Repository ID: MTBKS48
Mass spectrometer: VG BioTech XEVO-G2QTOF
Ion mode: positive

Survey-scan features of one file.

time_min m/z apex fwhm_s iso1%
11.03 443.333 3.4e2 3 -
11.03 558.091 3.0e2 1 -
11.03 111.023 2.9e2 2 -
11.03 591.390 6.3e2 3 -
11.03 415.280 5.5e2 1 -
11.03 402.195 5.3e2 0 -
11.03 281.248 4.0e2 1 -
11.03 431.287 3.6e2 2 -
11.03 110.020 3.5e2 1 -
11.03 675.271 3.5e2 1 -
11.03 554.523 3.5e2 2 56
11.03 635.418 5.5e2 1 -
11.03 232.139 5.3e2 1 -
11.03 654.339 3.0e2 1 -
11.04 157.101 5.0e2 2 -
11.04 675.257 4.2e2 1 -
11.04 557.096 7.4e2 3 -
11.04 305.173 5.8e2 2 -
11.04 415.284 4.9e2 1 -
11.04 448.308 5.1e2 1 -
11.04 717.585 4.0e2 1 -
11.04 526.434 7.1e2 1 -
11.04 422.389 4.6e2 1 -
11.04 638.310 4.3e2 1 -
11.05 213.095 3.9e2 1 -
11.05 167.082 3.7e2 1 -
11.05 282.275 3.1e2 1 -
11.05 261.174 5.1e2 1 -
11.05 462.322 3.1e2 2 -
11.05 234.024 3.0e2 3 -
11.05 163.077 3.0e2 1 -
11.05 392.285 5.2e2 1 -
11.05 88.076 3.1e2 5 -
11.05 235.185 2.9e2 3 -
11.05 267.268 5.0e2 1 -
11.05 591.371 4.3e2 1 -
11.05 445.307 4.1e2 1 -
11.05 635.416 4.1e2 1 -
11.05 196.068 4.0e2 1 -
11.06 363.239 8.2e2 1 -
11.06 421.354 7.4e2 3 -
11.06 616.416 3.0e2 1 -
11.06 754.525 4.9e2 3 -
11.06 554.512 4.3e2 2 -
11.06 467.403 4.3e2 1 -
11.06 755.527 4.1e2 1 -
11.06 559.103 3.3e2 2 -
11.06 615.404 5.3e2 4 -
11.06 392.277 5.0e2 1 -
11.06 717.575 3.0e2 1 -
11.06 438.374 3.8e2 2 -
11.06 635.407 3.1e2 1 -
11.06 377.328 7.9e2 3 26
11.06 111.020 3.1e2 1 -
11.07 754.531 7.1e2 1 -
11.07 381.245 4.5e2 3 -
11.07 599.421 4.0e2 1 -
11.07 371.257 3.6e2 2 -
11.07 88.077 3.4e2 4 -
11.07 570.461 3.3e2 1 -
11.07 235.180 3.1e2 2 -
11.07 402.206 3.0e2 1 -
11.07 415.281 7.3e2 1 19
11.07 171.150 6.4e2 2 -
11.07 170.097 4.4e2 1 -
11.07 717.585 3.1e2 1 -
11.07 754.519 4.8e2 2 -
11.07 554.459 3.4e2 1 -
11.07 196.064 6.6e2 5 -
11.07 422.393 6.0e2 1 -
11.07 755.536 3.4e2 1 -
11.07 305.176 4.7e2 1 -
11.07 460.313 4.0e2 2 -
11.07 392.283 3.4e2 3 -
11.08 408.308 5.7e2 1 -
11.08 557.092 4.7e2 1 -
11.08 467.409 4.6e2 1 -
11.08 716.569 8.4e2 1 -
11.08 146.981 6.2e2 8 -
11.08 101.071 6.1e2 2 -
11.08 402.190 4.0e2 2 -
11.08 615.417 4.1e2 2 -
11.08 754.505 3.7e2 1 -
11.08 283.267 5.6e2 1 -
11.08 85.076 5.2e2 1 -
11.08 495.359 3.1e2 1 -
11.09 85.078 3.8e2 1 -
11.09 717.562 3.4e2 5 -
11.09 234.017 3.5e2 1 -
11.09 635.418 3.5e2 3 -
11.09 104.109 3.3e2 1 -
11.09 281.255 3.3e2 1 -
11.09 104.107 3.0e2 3 -
11.10 281.249 4.4e2 1 -
11.10 236.148 3.0e2 0 -
11.10 231.142 6.0e2 1 -
11.10 408.296 3.9e2 1 -
11.10 402.201 3.8e2 1 -
11.10 354.244 3.1e2 0 -
11.10 157.101 5.1e2 2 -
11.10 283.265 4.3e2 2 -
11.10 281.157 3.3e2 2 -
11.10 288.172 3.3e2 1 -
11.10 282.281 3.0e2 1 -
11.10 171.152 4.2e2 3 -
11.11 111.022 3.5e2 1 -
11.11 157.104 6.2e2 2 18
11.11 203.108 5.7e2 3 -
11.11 131.086 3.2e2 2 -
11.11 267.273 3.2e2 2 -
11.11 503.330 3.2e2 1 -
11.11 260.177 6.2e2 1 -
11.11 236.154 5.2e2 2 -
11.11 615.404 4.7e2 2 -
11.12 376.179 4.7e2 2 -
11.12 196.065 6.2e2 1 -
11.12 85.077 5.2e2 1 -
11.12 186.099 4.0e2 3 -
11.12 231.141 3.9e2 1 -
11.12 599.417 4.2e2 1 -
11.12 260.172 8.0e2 1 13
11.12 376.174 4.0e2 1 -
11.12 186.105 3.1e2 1 -
11.13 466.410 6.2e2 2 -
11.13 338.218 5.0e2 1 -
11.13 329.154 3.6e2 2 -
11.13 599.409 4.3e2 1 -
11.13 600.421 3.4e2 1 -
11.13 482.396 3.3e2 1 34
11.13 378.267 7.1e2 1 -
11.13 422.388 5.1e2 1 -
11.14 287.169 6.9e2 1 -
11.14 234.018 3.2e2 1 -
11.14 235.182 3.0e2 3 -
11.14 415.283 4.7e2 1 -
11.14 637.268 3.1e2 1 -
11.14 503.341 4.3e2 4 -
11.14 207.121 3.9e2 1 -
11.14 206.107 3.0e2 1 -
11.14 260.173 5.4e2 1 -
11.14 231.143 4.3e2 1 -
11.14 599.423 3.4e2 1 -
11.14 231.096 3.0e2 1 -
11.15 1279.497 7.2e2 2 59
11.15 1240.518 3.9e2 1 -
11.15 661.212 3.7e2 1 -
11.15 271.286 6.8e2 1 -
11.15 88.077 3.3e2 1 -
11.15 383.217 6.8e2 3 -
11.15 129.072 3.8e2 1 -
11.15 615.418 3.5e2 1 -
11.15 669.258 3.2e2 1 -
11.15 281.246 2.9e2 1 -
11.15 635.416 3.1e2 1 -
11.16 661.232 6.5e2 2 -
11.16 378.267 5.1e2 2 -
11.16 503.345 3.3e2 1 -
11.16 716.560 3.1e2 1 -
11.16 415.280 3.0e2 1 -
11.16 188.956 8.0e2 1 -
11.16 284.288 7.0e2 0 -
11.16 129.070 4.7e2 2 -
11.17 235.154 4.1e2 1 -
11.17 171.151 3.3e2 1 -
11.17 287.166 7.0e2 3 -
11.17 248.250 3.8e2 1 -
11.17 155.106 3.8e2 1 -
11.17 510.435 3.7e2 0 -
11.17 267.269 3.7e2 1 -
11.17 184.172 3.3e2 1 -
11.17 85.076 4.5e2 1 -
11.17 408.304 3.9e2 1 -
11.17 226.217 3.0e2 1 -
11.17 212.202 2.9e2 1 -
11.18 233.189 3.0e2 1 -
11.18 599.406 5.5e2 1 -
11.18 503.324 3.7e2 1 -
11.18 104.107 4.2e2 1 -
11.18 88.076 3.2e2 1 -
11.18 109.102 3.1e2 1 -
11.18 260.174 5.6e2 2 -
11.18 641.294 5.4e2 2 -
11.18 600.427 4.0e2 1 -
11.18 615.399 3.5e2 1 -
11.18 170.098 3.1e2 1 -
11.18 149.132 3.0e2 1 -
11.18 85.079 3.1e2 1 -
11.19 600.408 5.1e2 1 -
11.19 641.307 4.2e2 2 62
11.19 373.097 4.0e2 1 -
11.19 659.246 3.2e2 1 -
11.19 576.111 7.0e2 2 -
11.19 599.395 4.0e2 1 -
11.19 171.150 3.5e2 1 -
11.19 582.208 3.4e2 1 -
11.19 338.347 3.0e2 1 -
11.19 615.416 3.5e2 2 -
11.19 635.415 3.0e2 1 28
11.19 375.170 5.5e2 1 -
11.19 577.109 5.0e2 2 49
